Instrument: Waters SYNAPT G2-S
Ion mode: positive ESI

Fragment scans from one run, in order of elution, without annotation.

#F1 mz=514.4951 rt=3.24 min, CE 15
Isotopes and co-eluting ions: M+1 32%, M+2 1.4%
514.4932:100.0
422.4396:39.9
240.2525:9.3
240.2475:8.3
423.4396:5.9
112.8871:2.4
283.9785:2.0
91.0476:1.7
212.2201:1.6
423.4551:1.6
330.9956:1.5
254.0717:1.5
380.8970:1.4
396.1269:1.4
457.8425:1.4
497.6963:1.2
95.0793:1.2
414.1404:1.2
422.0762:1.2
303.8215:1.0
370.0760:1.0
255.0861:0.9
239.0684:0.9
410.7318:0.9
425.4513:0.9
424.4476:0.9
304.9272:0.8
343.0941:0.8

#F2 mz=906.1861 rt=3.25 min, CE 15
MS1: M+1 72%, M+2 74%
355.0410:100.0
221.0677:70.9
429.0545:68.2
281.0289:65.2
906.1835:62.0
340.9928:54.4
356.0413:47.3
207.0171:36.3
415.0016:23.9
341.9929:23.3
267.9830:23.2
430.0623:23.1
73.0414:22.2
340.9837:20.6
209.0133:15.9
430.0535:15.3
357.0388:13.5
147.0553:12.9
266.9814:11.8
149.0347:11.8
295.0804:10.8
214.2384:10.0
283.0284:8.8
266.9751:8.5
304.7220:7.8
416.0089:7.1
307.9392:7.0
342.9884:7.0

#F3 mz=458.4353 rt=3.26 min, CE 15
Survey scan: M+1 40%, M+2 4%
458.4369:100.0
366.3798:59.8
212.2208:44.4
367.3799:20.0
210.8866:9.1
58.0620:7.6
336.8060:4.8
367.3923:4.5
213.2266:4.3
319.7504:4.0
198.2003:3.8
418.2112:3.6
199.2130:3.5
154.1730:3.4
52.0694:3.3
73.9100:3.3
114.8617:3.3
324.9849:3.2
91.0480:3.2
366.8826:2.9
416.9775:2.8
163.1022:2.7
344.3955:2.6
363.8630:2.4
377.4572:2.3
408.2441:2.3
179.1555:2.2
314.3375:2.2

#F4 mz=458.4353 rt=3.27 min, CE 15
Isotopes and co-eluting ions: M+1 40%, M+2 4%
458.4372:100.0
366.3805:59.9
212.2210:28.6
367.3865:16.6
91.0492:8.4
213.2200:8.0
213.2291:4.1
119.0748:3.8
288.2506:3.4
176.0674:2.9
266.2713:2.9
198.2057:2.8
239.0167:2.6
198.2117:2.4
435.3994:2.2
114.8879:1.9
296.7192:1.7
422.3692:1.7
190.0828:1.4
366.6590:1.4
369.3223:1.4
116.8817:1.4
206.0626:1.4
289.3392:1.3
368.1276:1.3
264.0827:1.2
294.6921:1.2
302.8888:1.2

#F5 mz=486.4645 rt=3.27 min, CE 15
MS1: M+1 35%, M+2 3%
486.4658:100.0
394.4078:27.6
395.4121:15.8
212.2242:11.2
241.2539:10.7
240.2499:10.3
198.2089:8.8
212.2169:6.8
395.4230:6.1
140.8555:4.7
460.2288:4.7
148.1013:4.6
481.2712:4.4
213.2213:3.9
202.1143:3.7
374.9834:3.2
384.9246:3.2
396.4187:2.9
368.0396:2.7
401.4376:2.7
366.1217:2.6
213.2267:2.6
168.1082:2.5
392.3145:2.5
319.1957:2.5
445.3238:2.5
446.0949:2.2
91.0456:2.1

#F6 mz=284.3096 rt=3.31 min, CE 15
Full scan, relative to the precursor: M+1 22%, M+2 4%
284.3098:100.0
236.1469:10.3
157.0605:7.2
158.0746:7.2
265.1917:6.9
67.0498:5.7
84.0375:5.5
117.0608:5.5
199.9828:5.5
71.8893:5.0
186.9541:5.0
215.0788:5.0
226.0419:5.0
248.8763:5.0
174.1959:4.6
245.1270:4.5
257.8878:4.5
180.8112:4.3
267.1130:4.3
124.9917:3.9
282.0785:3.8
64.0859:3.6
81.9338:3.6
110.1339:3.6
231.8888:3.6
253.7998:3.6
133.9099:3.4
254.2212:3.4

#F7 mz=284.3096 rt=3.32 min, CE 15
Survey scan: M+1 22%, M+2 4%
284.3076:100.0
186.9579:7.1
220.9267:6.8
264.9996:6.8
180.0825:5.9
135.0807:5.6
186.0717:5.5
226.1958:5.3
270.2563:5.2
225.1395:4.7
184.9447:4.3
269.1516:4.3
282.2531:4.1
191.1121:3.6
204.9675:3.5
107.0524:3.2
239.0336:3.2
197.0917:3.1
227.1262:2.7
204.1143:2.5
268.9756:2.3
191.7719:2.1
216.0607:2.1
122.0876:1.9

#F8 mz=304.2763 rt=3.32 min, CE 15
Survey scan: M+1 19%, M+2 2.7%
304.2756:100.0
212.2214:66.2
91.0485:26.9
213.2233:11.0
250.9511:3.1
127.0452:2.8
58.0612:2.7
214.2375:2.1
213.2324:2.0
89.1091:1.8
256.9799:1.7
189.0788:1.7
198.9658:1.6
131.8542:1.6
121.0574:1.5
109.9483:1.5
267.0030:1.5
154.8960:1.4
141.0278:1.3
65.0334:1.3
82.0548:1.3
216.1024:1.3
110.9341:1.2
268.9582:1.2
92.0510:1.1
110.0534:1.1
208.2049:1.1
204.9724:1.1

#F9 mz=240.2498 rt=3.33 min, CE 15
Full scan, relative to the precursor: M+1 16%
240.2481:100.0
173.0590:10.4
158.9982:8.4
171.8146:7.3
187.0246:6.9
199.0674:4.3
187.0974:4.1
164.2065:4.1
158.0817:3.9
158.0601:3.7
200.0856:3.7
215.1512:3.7
169.9392:2.9
107.0787:2.8

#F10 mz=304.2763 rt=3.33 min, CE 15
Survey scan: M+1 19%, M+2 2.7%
304.2755:100.0
212.2207:55.8
91.0473:33.6
92.0509:5.4
213.2269:5.4
179.1055:2.6
196.9069:2.4
227.1872:2.0
110.0637:1.7
134.9869:1.5
193.0025:1.5
212.0269:1.5
90.9820:1.4
287.1501:1.2
192.9723:1.1
214.1652:1.1
116.9236:1.0
198.0758:1.0
172.8412:0.8
122.9698:0.7
250.9506:0.7

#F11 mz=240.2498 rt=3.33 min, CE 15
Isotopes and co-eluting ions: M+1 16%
240.2491:100.0
163.0631:13.4
187.0941:13.1
142.0286:12.0
157.0775:7.4
211.9730:6.9
142.1487:6.7
146.0629:6.5
115.0479:5.5
83.0557:4.1
238.2336:4.1
224.0816:3.9

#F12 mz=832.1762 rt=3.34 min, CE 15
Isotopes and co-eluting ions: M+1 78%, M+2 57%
281.0294:100.0
355.0394:81.8
221.0664:62.9
832.1831:46.3
355.0481:39.7
340.9909:38.1
356.0438:33.5
266.9762:31.0
357.0368:28.6
147.0538:27.7
415.0034:26.5
222.0688:23.9
503.0666:17.8
326.9411:14.5
283.0273:13.6
207.0169:11.9
149.0368:11.3
342.9917:11.0
341.9916:10.9
411.0966:10.6
429.0489:9.9
267.9788:9.9
400.9463:9.8
569.5062:8.7
282.0244:7.7
346.7089:7.3
505.0710:7.2
488.8716:6.9

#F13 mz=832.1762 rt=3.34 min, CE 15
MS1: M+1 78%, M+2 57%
355.0424:100.0
281.0288:49.6
221.0671:32.7
832.1758:27.3
266.9786:23.6
356.0446:23.1
340.9897:20.3
207.0182:15.9
415.0078:12.5
282.0257:12.2
326.9399:12.0
147.0539:11.3
400.9555:10.3
341.9961:9.8
267.9822:7.5
357.0410:6.8
282.0365:6.3
329.8393:6.2
73.0409:5.1
504.0696:5.1
341.9869:4.6
358.0423:4.6
431.0644:4.5
503.0665:4.3
222.0694:4.3
342.9833:4.2
283.0237:3.4
283.0316:3.2

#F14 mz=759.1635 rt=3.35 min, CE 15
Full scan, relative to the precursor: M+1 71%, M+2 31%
281.0292:100.0
221.0701:38.5
282.0300:34.7
340.9921:29.5
503.0683:21.6
341.9927:20.9
759.1620:16.4
326.9383:16.1
147.0532:15.7
207.0145:15.0
415.0091:13.4
355.0425:7.7
283.0263:7.6
149.0336:7.6
759.1724:6.9
266.9780:6.9
147.0570:6.6
414.9995:6.5
429.0532:6.5
396.7762:6.3
355.0335:6.3
268.9795:5.4
356.0428:5.4
284.0323:4.9
209.0170:4.8
431.0499:4.7
576.4401:4.6
209.0099:4.5

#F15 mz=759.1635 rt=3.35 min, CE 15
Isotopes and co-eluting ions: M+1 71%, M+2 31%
281.0289:100.0
340.9902:46.2
759.1638:27.8
283.0272:25.3
282.0279:24.7
221.0679:24.7
429.0564:22.3
147.0538:17.9
355.0430:17.6
207.0152:17.4
341.9902:17.2
503.0699:11.8
266.9795:11.1
282.0229:10.5
504.0683:9.9
282.0370:9.9
430.0535:9.5
342.9922:9.4
416.0067:9.3
326.9400:8.8
327.9403:8.7
357.0370:8.7
341.9971:8.5
415.0036:8.3
326.9577:7.6
73.0401:7.5
505.0657:6.8
260.2477:6.1

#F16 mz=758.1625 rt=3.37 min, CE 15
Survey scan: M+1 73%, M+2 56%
281.0294:100.0
340.9922:43.8
758.1584:39.5
282.0294:35.2
341.9896:29.2
221.0673:28.3
429.0570:24.1
326.9416:23.6
147.0539:22.3
283.0301:15.3
207.0175:13.1
148.0561:11.3
73.0424:10.9
416.0064:10.5
340.9847:10.4
415.0075:10.1
355.0369:9.1
430.0542:8.9
222.0701:8.3
503.0726:8.1
283.0202:7.8
355.0444:7.6
266.9805:6.5
504.0685:5.9
356.0390:5.7
268.9733:5.6
431.0531:5.5
267.9818:5.2

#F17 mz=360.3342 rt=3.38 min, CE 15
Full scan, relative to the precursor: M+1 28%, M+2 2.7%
360.3344:100.0
268.2784:48.0
91.0478:20.9
269.2827:10.9
302.8888:1.4
92.0496:1.2
261.8963:1.2
357.7958:1.2
353.0423:1.1
121.8523:1.1
318.3346:1.0
185.0672:1.0
317.7593:0.9
343.0730:0.9
126.9489:0.8
257.8126:0.8
185.0331:0.7
222.8890:0.7
189.9646:0.7
198.2050:0.7
227.1108:0.7
221.0424:0.6
270.2899:0.6
116.0430:0.6
220.1505:0.6
298.3265:0.6
182.1103:0.6
189.1988:0.6

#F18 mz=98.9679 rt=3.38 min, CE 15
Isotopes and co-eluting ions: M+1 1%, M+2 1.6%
96.0455:100.0
87.8771:65.0
83.0668:62.5
73.8990:18.2

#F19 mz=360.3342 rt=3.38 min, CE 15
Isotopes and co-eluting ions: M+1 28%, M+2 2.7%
360.3339:100.0
268.2787:49.6
91.0473:17.7
269.2816:8.9
261.2548:4.2
92.0518:1.4
58.0598:1.1
334.2856:1.0
262.1341:0.8
59.0571:0.8
134.9836:0.8
269.0083:0.8
65.0316:0.8
268.8735:0.7
307.2520:0.7
151.0071:0.6
151.0888:0.6
197.8583:0.6
268.0789:0.5
270.0070:0.5
295.7915:0.5
114.8837:0.5
150.0840:0.5
227.2794:0.5
256.0400:0.5

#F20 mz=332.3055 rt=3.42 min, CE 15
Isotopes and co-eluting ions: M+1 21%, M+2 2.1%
332.3057:100.0
240.2504:48.4
91.0476:20.0
241.2538:10.6
92.0514:2.0
242.2573:0.9
237.8559:0.6
58.0607:0.6

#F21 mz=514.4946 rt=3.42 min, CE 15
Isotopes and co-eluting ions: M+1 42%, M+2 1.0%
514.4940:100.0
422.4384:40.1
240.2474:14.3
240.2533:9.0
423.4445:9.0
241.2520:5.4
226.2317:3.0
233.1053:2.4
203.1107:2.3
114.8837:2.0
113.0646:1.7
318.2987:1.7
321.3231:1.6
347.1259:1.4
318.2865:1.3
426.0092:1.3
422.5031:1.2
260.2325:1.1
358.3185:1.1
163.0831:1.0
199.0922:1.0
226.9630:1.0
499.3204:0.9
483.4649:0.9
345.1130:0.8
424.1632:0.8
332.1036:0.8
441.3366:0.8

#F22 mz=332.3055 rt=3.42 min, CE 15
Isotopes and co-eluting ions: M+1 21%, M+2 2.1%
332.3051:100.0
240.2497:47.8
91.0474:18.9
241.2525:7.6
92.0506:1.5
242.2581:0.7

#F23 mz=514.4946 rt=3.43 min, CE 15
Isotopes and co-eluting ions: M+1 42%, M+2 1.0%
514.4943:100.0
422.4391:70.6
240.2494:20.4
423.4405:20.2
241.2557:8.6
424.4450:4.2
327.3641:3.1
226.2369:2.9
424.1534:2.8
320.1161:2.6
390.3291:2.6
91.0452:2.6
58.0608:2.3
227.2333:2.0
366.7327:1.8
415.1768:1.8
268.2794:1.7
358.3158:1.7
393.1622:1.7
162.0766:1.6
253.1268:1.6
346.1141:1.6
229.0820:1.5
422.4186:1.4
402.2254:1.4
258.0056:1.4
269.1577:1.4
293.1326:1.4

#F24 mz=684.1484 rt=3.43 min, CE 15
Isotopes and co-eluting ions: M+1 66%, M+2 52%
340.9911:100.0
429.0551:54.5
207.0181:45.4
341.9919:38.2
221.0668:33.9
342.9917:33.5
355.0430:28.7
266.9781:27.3
430.0504:17.6
324.9578:16.8
222.0663:16.2
356.0467:16.1
431.0535:14.5
684.1529:14.1
147.0548:14.1
208.0187:12.1
684.1395:11.3
281.0304:10.6
324.9668:9.9
415.1107:8.9
149.0313:8.4
343.9873:8.3
325.9560:8.3
401.9626:8.2
356.0387:6.9
283.0289:6.3
357.0424:6.1
268.9776:6.0

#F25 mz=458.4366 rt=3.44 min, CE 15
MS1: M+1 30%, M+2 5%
458.4382:100.0
366.3824:59.7
212.2211:31.2
367.3868:18.9
91.0470:11.0
198.2112:4.2
313.6675:3.7
296.9518:3.6
157.9207:3.4
284.0574:3.4
292.6862:3.2
367.3671:2.9
254.2665:2.8
326.7562:2.7
439.6760:2.7
142.9942:2.6
231.1873:2.5
107.9064:2.4
270.7237:2.3
312.3297:2.3
391.1545:2.3
232.0809:2.2
180.7919:2.1
341.8160:2.1
387.6762:2.0
181.1310:2.0
213.2229:2.0
270.1490:2.0

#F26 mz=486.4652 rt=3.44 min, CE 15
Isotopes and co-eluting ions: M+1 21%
486.4667:100.0
394.4118:34.5
240.2519:16.3
395.4120:13.6
212.2217:6.2
396.4192:6.0
395.2140:4.3
241.2518:3.8
330.4052:3.5
185.1930:3.2
198.2080:3.2
445.2227:3.2
469.3077:3.0
392.3182:2.8
330.2945:2.7
164.0972:2.6
394.0404:2.5
438.4911:2.4
213.2265:2.1
428.1742:2.1
298.1702:2.0
166.0630:1.9
63.9582:1.9
261.1105:1.9
385.3756:1.9
355.0818:1.7
58.0604:1.7
260.1750:1.7

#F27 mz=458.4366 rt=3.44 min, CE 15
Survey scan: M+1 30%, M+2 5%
458.4373:100.0
366.3823:57.4
212.2207:29.5
367.3860:15.2
213.2212:5.7
321.0649:3.9
198.2081:3.9
368.3839:3.3
232.1267:2.6
77.9421:2.3
314.0639:2.3
371.6959:2.3
170.9525:1.9
369.1215:1.8
230.0675:1.7
286.0516:1.7
288.2472:1.7
246.1189:1.6
443.3268:1.6
91.0480:1.6
360.0750:1.6
107.0426:1.4
114.8829:1.4
116.9215:1.4
158.0851:1.4
275.7915:1.2
339.3599:1.2
368.8785:1.2

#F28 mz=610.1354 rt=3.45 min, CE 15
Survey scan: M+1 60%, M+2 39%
355.0425:100.0
266.9790:85.2
281.0284:48.6
356.0440:33.8
400.9532:25.3
221.0667:15.7
147.0547:10.3
222.0682:10.1
268.9815:10.0
73.0413:9.1
326.9391:8.9
149.0318:8.5
356.0526:8.5
282.0314:8.4
265.0018:7.2
148.0534:6.6
214.9570:6.6
161.1449:6.1
358.0505:5.8
268.9693:5.6
379.7718:5.4
357.0335:5.1
491.4297:5.1
213.1293:5.0
414.9950:4.8
610.1408:4.7
458.0225:4.6
250.9458:4.5

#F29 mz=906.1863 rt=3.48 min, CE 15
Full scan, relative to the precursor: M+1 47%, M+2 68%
340.9926:100.0
355.0412:93.0
429.0545:86.1
281.0305:50.2
906.1860:50.2
430.0559:38.3
341.9944:35.6
266.9769:34.9
431.0523:28.4
282.0291:27.0
341.9868:26.9
221.0649:26.5
221.0713:20.9
357.0391:18.2
207.0138:15.7
222.0659:14.4
283.0280:14.3
358.0322:14.1
400.9544:12.9
295.0761:12.4
644.0045:11.4
356.0459:10.5
405.0997:9.4
73.0403:9.3
268.9764:8.9
190.0789:8.8
326.9453:8.0
342.9905:8.0

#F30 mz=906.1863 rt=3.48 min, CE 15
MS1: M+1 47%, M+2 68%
429.0539:100.0
355.0443:90.0
340.9912:87.5
221.0670:82.4
281.0300:71.9
906.1934:68.7
356.0461:42.0
431.0521:40.6
207.0163:33.8
341.9918:33.1
266.9765:30.7
400.9549:30.4
430.0583:28.4
282.0294:22.3
222.0627:20.6
147.0543:20.5
342.9914:17.3
356.0353:16.3
357.0448:13.0
755.2292:12.1
848.1491:11.6
432.2478:11.1
774.1547:10.3
208.0145:10.2
415.0069:10.0
523.4346:9.7
283.0256:9.0
695.2031:8.9

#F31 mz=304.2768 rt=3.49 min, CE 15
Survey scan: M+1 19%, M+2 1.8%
304.2759:100.0
212.2221:65.8
91.0470:30.3
213.2238:10.7
56.0074:3.7
145.8999:3.4
186.0509:3.3
288.1139:2.8
184.1046:2.7
139.1250:2.5
264.9948:2.5
215.8811:2.4
92.0517:2.2
169.0875:2.0
139.9936:1.9
238.0005:1.8
161.0710:1.7
180.1230:1.7
123.0567:1.6
203.8976:1.5
247.2135:1.5
114.8955:1.4
290.1427:1.4
261.1852:1.4
234.2245:1.3
278.7865:1.3
251.1019:1.2
301.9196:1.2

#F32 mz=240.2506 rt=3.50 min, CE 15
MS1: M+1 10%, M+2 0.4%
240.2496:100.0
146.0772:21.7
83.0795:14.7
149.0924:13.5
171.1229:10.5
160.0767:9.5
123.1116:6.9
78.0398:6.5
98.9703:6.3
140.9556:6.1
116.9190:5.7
92.0413:4.8
228.2027:4.6
131.0735:4.2
188.1453:4.2
158.9626:3.2
172.1003:2.7
140.9601:1.9

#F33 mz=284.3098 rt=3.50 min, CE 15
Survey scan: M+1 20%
284.3069:100.0
284.3117:52.9
178.1547:17.9
138.0909:14.6
202.9538:13.3
199.0744:11.0
195.0926:10.5
123.0712:9.1
164.0785:8.2
174.0653:8.2
230.0436:6.5
243.1565:6.5
83.0563:5.7
267.1208:5.5
53.0823:5.3
250.9451:5.1
274.0530:5.1
268.9708:4.8
203.1121:4.6
214.0907:4.6
124.0915:4.4
223.9116:4.4
238.0876:4.2
147.0668:3.6
161.0803:3.6
210.9366:3.6
123.8951:3.4
52.0782:3.2

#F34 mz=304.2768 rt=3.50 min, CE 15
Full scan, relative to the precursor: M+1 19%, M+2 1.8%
304.2754:100.0
212.2212:71.1
91.0472:52.0
154.1651:21.1
213.2288:5.1
213.2193:2.7
184.0697:2.5
166.0046:2.2
92.0533:2.2
65.0335:2.1
92.0501:2.0
190.0726:2.0
218.9325:1.9
192.9663:1.8
195.8467:1.7
218.1054:1.7
244.0420:1.7
206.9796:1.6
225.8997:1.5
214.2398:1.4
184.8176:1.4
189.0730:1.2
208.1001:1.2
208.1604:1.2
248.9693:1.2
250.9663:1.2
183.0184:1.1
291.2103:1.1

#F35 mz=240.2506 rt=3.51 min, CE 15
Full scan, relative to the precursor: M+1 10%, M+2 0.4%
240.2492:100.0
172.0964:24.4
121.0910:23.0
160.0685:18.7
213.0196:18.7
206.0366:17.9
141.0615:12.9
196.1519:12.9
226.0209:12.9
158.9643:12.0
158.0569:11.5
190.2115:10.8

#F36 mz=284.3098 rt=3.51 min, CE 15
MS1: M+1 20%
284.3094:100.0
122.0780:8.9
188.0450:8.3
267.1351:7.8
224.0768:7.2
186.9588:6.5
252.9440:6.5
251.9543:6.0
211.0438:5.3
213.0190:4.7
162.0907:4.2
196.9609:4.2
175.0872:3.8
226.0963:3.5
224.8962:3.2
206.9957:3.0
268.9630:2.9
148.0787:2.7
242.1763:2.7
180.9330:2.6
187.1046:2.6
184.1555:2.4
267.2364:2.3

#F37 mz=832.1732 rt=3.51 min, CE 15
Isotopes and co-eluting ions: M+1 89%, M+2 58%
355.0422:100.0
281.0289:66.6
832.1730:52.5
221.0669:35.8
356.0455:25.9
357.0342:22.1
266.9774:20.2
340.9895:18.8
207.0172:18.8
400.9539:14.4
282.0326:11.8
492.8696:9.7
326.9408:8.5
208.0201:8.3
759.1594:7.3
574.3695:7.2
147.0543:7.1
222.0670:6.8
415.0072:5.4
267.9770:5.0
328.9375:4.8
417.9965:4.6
283.0223:4.3
327.9438:4.3
697.4323:4.3
439.8309:4.2
225.0242:4.2
354.7021:4.2

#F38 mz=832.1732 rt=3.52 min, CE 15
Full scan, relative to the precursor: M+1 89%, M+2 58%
355.0417:100.0
281.0286:56.9
356.0434:38.1
221.0674:37.5
340.9905:37.4
357.0371:20.2
282.0291:16.0
147.0569:15.3
207.0177:15.2
223.0607:15.2
429.0504:13.5
326.9453:12.8
266.9808:11.3
832.1774:11.3
267.9771:9.4
121.0565:9.3
504.0700:7.6
222.0683:7.5
430.0507:6.2
341.9949:5.7
401.9521:5.7
358.0379:5.1
283.0212:5.1
148.0545:5.0
415.0027:4.9
149.0368:4.6
475.5771:4.6
577.0740:4.6

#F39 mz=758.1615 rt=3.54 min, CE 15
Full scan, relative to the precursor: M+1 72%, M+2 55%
281.0291:100.0
340.9879:32.6
221.0688:24.8
282.0306:23.6
147.0540:22.9
341.9926:13.8
415.0036:13.7
355.0414:13.5
503.0664:12.6
340.9966:10.9
326.9397:10.7
758.1698:9.8
758.1512:9.8
207.0149:7.0
504.0633:7.0
356.0437:6.6
207.0202:6.3
266.9782:6.2
430.0513:5.6
327.9411:4.9
283.0335:4.6
505.0641:4.0
342.9863:3.9
357.0376:3.9
429.0598:3.7
429.0524:3.6
518.8164:3.4
268.9769:3.2

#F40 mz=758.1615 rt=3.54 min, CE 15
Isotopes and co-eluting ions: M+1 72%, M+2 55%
281.0294:100.0
340.9909:56.5
758.1541:34.8
221.0679:25.4
282.0285:24.2
147.0551:22.3
503.0719:19.5
504.0731:16.9
283.0257:15.8
429.0526:14.9
341.9910:14.8
207.0148:14.3
415.0034:14.1
266.9793:12.9
326.9455:12.9
73.0420:11.1
342.9974:7.1
357.0380:6.7
342.9844:6.1
505.0622:5.3
430.0519:5.2
148.0638:5.1
283.0313:5.1
268.9758:5.0
503.0597:4.8
222.0646:4.8
311.2867:4.5
327.9450:4.5

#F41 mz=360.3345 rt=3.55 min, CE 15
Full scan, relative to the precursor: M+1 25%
360.3345:100.0
268.2793:61.1
91.0476:15.9
269.2822:8.7
92.0502:2.5
104.8660:2.0
240.2500:1.6
65.0330:1.5
58.0182:1.2
272.1088:0.9
341.6584:0.8
268.8847:0.8
274.9921:0.8
336.2226:0.8
322.7249:0.7
177.0936:0.7
105.0630:0.7
115.0805:0.7
212.8030:0.7
241.2469:0.7
212.9173:0.7
109.9308:0.6
300.2625:0.6
112.8850:0.6
272.8756:0.6
313.7759:0.6
325.1270:0.6

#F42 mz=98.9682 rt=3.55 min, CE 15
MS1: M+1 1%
70.1171:100.0

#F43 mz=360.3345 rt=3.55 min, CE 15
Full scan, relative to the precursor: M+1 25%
360.3346:100.0
268.2791:48.9
91.0474:16.9
269.2817:4.6
270.2878:1.7
92.0499:1.5
289.8160:1.3
298.6837:1.0
300.2663:0.8
295.2580:0.8
168.1599:0.7
282.1596:0.7
268.3123:0.6
231.1308:0.6
298.2166:0.6
146.0894:0.6
92.0534:0.5

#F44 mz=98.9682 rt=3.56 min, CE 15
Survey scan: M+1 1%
98.1638:100.0

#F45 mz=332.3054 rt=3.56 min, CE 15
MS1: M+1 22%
332.3054:100.0
240.2503:55.0
91.0474:19.2
241.2538:9.7
92.0507:1.2
65.0330:0.7

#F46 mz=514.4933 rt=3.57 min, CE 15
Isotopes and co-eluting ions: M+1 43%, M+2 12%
514.4952:100.0
422.4389:42.4
240.2489:18.0
423.4427:16.1
226.2355:4.3
406.4797:2.6
212.2209:2.5
91.0460:2.4
241.2571:2.1
424.1565:2.1
58.0604:1.9
391.8422:1.9
361.9601:1.8
387.6882:1.7
217.2024:1.6
347.1168:1.5
453.9491:1.5
255.0815:1.4
293.7914:1.4
425.1676:1.4
205.1072:1.1
114.8830:1.1
425.9644:0.9
452.5058:0.9
80.9430:0.9
376.1974:0.9
242.2609:0.9
423.2142:0.9

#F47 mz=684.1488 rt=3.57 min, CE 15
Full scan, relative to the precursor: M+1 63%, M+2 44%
340.9910:100.0
429.0551:49.0
207.0165:44.0
355.0438:37.8
281.0281:35.1
221.0664:31.3
147.0549:28.1
341.9941:24.8
684.1483:24.6
400.9553:18.9
430.0540:16.8
266.9807:16.1
324.9581:15.1
341.9870:13.1
431.0538:11.5
342.9857:9.9
267.9812:8.9
324.9648:8.1
342.9958:7.1
222.0697:6.4
432.0569:6.0
325.9615:5.8
356.0405:5.4
343.9795:5.0
73.0433:4.8
208.0181:4.8
429.3960:4.2
282.0338:4.0

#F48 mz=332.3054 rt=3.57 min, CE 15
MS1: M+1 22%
332.3052:100.0
240.2501:48.9
91.0473:17.4
241.2531:10.2
92.0513:1.6

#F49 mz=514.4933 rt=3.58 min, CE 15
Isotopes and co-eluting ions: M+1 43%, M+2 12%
514.4944:100.0
422.4390:43.0
240.2496:21.9
423.4448:17.4
91.0470:3.9
226.2384:3.1
193.0915:2.3
268.2843:2.2
453.1277:2.2
423.3263:2.0
424.4420:2.0
315.8038:1.8
347.1248:1.8
434.7946:1.8
315.1577:1.5
112.8875:1.5
242.2528:1.5
376.7019:1.5
442.9838:1.5
58.0603:1.4
418.8282:1.4
401.7465:1.4
345.1113:1.3
334.6935:1.1
477.9619:1.1
226.8215:1.1
436.5082:1.0
485.8657:1.0

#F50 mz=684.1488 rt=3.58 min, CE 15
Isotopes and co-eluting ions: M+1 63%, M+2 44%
340.9911:100.0
221.0675:48.9
207.0164:44.8
429.0550:40.9
355.0467:31.9
355.0384:24.8
147.0549:21.5
341.9904:19.8
281.0311:18.3
430.0537:16.0
684.1579:15.5
267.9807:14.0
400.9524:13.2
266.9771:12.9
684.1402:12.5
73.0423:11.9
268.9772:9.8
282.0265:9.7
431.0584:9.4
324.9653:9.3
222.0645:9.0
474.9733:8.2
326.9384:7.8
342.9837:7.3
431.0490:6.7
209.0145:6.7
325.9664:6.5
432.0478:6.4

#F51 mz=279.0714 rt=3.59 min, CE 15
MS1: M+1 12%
201.0307:100.0
279.0703:30.7
153.0570:14.6
95.9255:8.5
122.9499:8.3
81.0652:7.2
171.0216:6.8
87.1014:6.6
255.8964:6.5
168.9334:6.1
173.0364:5.7
147.0697:5.7
214.9686:5.2
154.0654:5.1
257.1042:5.1
82.9909:4.6
152.0513:4.6
202.2308:4.6
173.0430:4.3
51.0191:4.2
133.0771:4.2
166.8942:4.2
128.0547:4.0
222.0803:3.8
145.0060:3.7
147.1557:3.7
142.8529:3.5
222.7737:3.5
